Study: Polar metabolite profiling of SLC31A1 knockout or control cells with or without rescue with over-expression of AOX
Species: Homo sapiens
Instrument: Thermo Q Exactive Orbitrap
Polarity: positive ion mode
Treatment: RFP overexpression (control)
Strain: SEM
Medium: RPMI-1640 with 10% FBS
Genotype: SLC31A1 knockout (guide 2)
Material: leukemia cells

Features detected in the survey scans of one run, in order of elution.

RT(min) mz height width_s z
9.16 427.098 8.6e4 13 -
9.16 298.039 7.6e4 16 -
9.16 217.082 7.3e4 27 -
9.16 480.134 6.9e4 27 -
9.16 133.021 6.9e4 9 -
9.16 313.143 6.7e4 27 -
9.16 227.066 5.5e4 13 -
9.16 290.086 5.4e4 13 -
9.16 371.059 4.5e4 15 -
9.18 289.053 2.0e5 39 -
9.18 164.055 1.8e5 15 -
9.18 463.088 1.6e5 16 -
9.18 333.069 1.4e5 9 -
9.18 248.124 1.4e5 21 -
9.18 473.118 1.4e5 12 -
9.18 267.097 1.3e5 16 -
9.18 304.065 1.3e5 43 -
9.18 229.082 1.3e5 13 -
9.18 323.107 1.2e5 21 -
9.18 155.045 1.1e5 22 -
9.18 362.107 1.1e5 28 -
9.18 317.047 9.9e4 18 -
9.18 305.086 9.8e4 21 -
9.18 431.057 9.2e4 16 -
9.18 414.103 9.1e4 12 -
9.18 259.042 8.8e4 7 -
9.18 429.060 8.1e4 13 -
9.18 447.111 7.5e4 22 -
9.18 386.128 6.6e4 10 -
9.18 480.115 6.4e4 12 -
9.18 320.096 6.3e4 10 -
9.18 267.118 6.0e4 12 -
9.18 211.071 5.8e4 15 -
9.18 72.044 5.0e4 16 -
9.21 340.086 3.0e5 13 -
9.21 363.052 2.9e5 12 -
9.21 316.063 2.4e5 9 -
9.21 144.066 2.0e5 19 -
9.21 290.098 1.6e5 10 -
9.21 345.041 1.6e5 12 -
